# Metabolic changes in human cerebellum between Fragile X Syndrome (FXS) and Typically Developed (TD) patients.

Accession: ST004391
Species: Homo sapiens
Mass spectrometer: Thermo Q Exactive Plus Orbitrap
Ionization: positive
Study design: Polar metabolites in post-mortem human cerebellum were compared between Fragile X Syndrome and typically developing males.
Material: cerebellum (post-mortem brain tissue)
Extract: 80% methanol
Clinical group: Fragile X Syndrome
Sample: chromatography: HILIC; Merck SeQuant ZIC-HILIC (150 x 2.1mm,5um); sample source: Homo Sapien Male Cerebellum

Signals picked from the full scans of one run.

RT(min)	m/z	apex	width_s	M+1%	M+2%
9.88	153.091	2.8e4	19	-	-
9.88	213.123	2.6e4	15	-	-
9.88	262.073	2.5e4	12	-	-
9.91	237.955	1.6e5	53	-	-
9.91	447.067	6.9e4	12	-	-
9.91	150.991	3.8e4	229	-	-
9.91	273.037	3.4e4	9	-	-
9.91	124.076	3.2e4	35	-	-
9.91	336.929	2.6e4	19	-	-
9.91	382.865	2.6e4	7	-	-
9.93	715.076	4.1e4	7	-	-
9.93	219.005	3.0e4	7	-	-
9.96	191.066	4.6e4	7	-	-
9.96	276.155	4.0e4	9	-	-
9.96	488.358	3.8e4	91	-	-
9.96	182.009	3.1e4	12	-	-
9.96	313.029	3.1e4	9	-	-
9.96	200.201	2.6e4	13	-	-
9.96	151.087	2.3e4	25	-	-
9.96	197.154	2.1e4	13	-	-
9.98	293.907	5.8e4	28	-	-
9.98	154.087	3.4e4	102	-	-
9.98	126.078	2.9e4	12	-	-
9.98	139.075	1.9e4	13	-	-
10.01	265.111	8.1e4	26	-	-
10.01	164.930	7.6e4	159	-	-
10.01	334.934	6.0e4	26	-	-
10.01	212.957	4.9e4	44	-	-
10.01	315.889	4.9e4	29	-	-
10.01	508.003	2.9e4	15	-	-
10.01	132.089	2.5e4	39	-	-
10.01	167.154	2.4e4	18	-	-
10.01	610.183	2.0e4	19	-	-
10.01	317.884	1.9e4	12	-	-
10.03	205.155	7.7e4	15	-	-
10.03	212.087	7.1e4	66	-	-
10.03	262.907	6.9e4	34	-	-
10.03	234.939	4.0e4	45	-	-
10.03	124.087	3.9e4	28	-	-
10.03	212.109	2.4e4	23	-	-
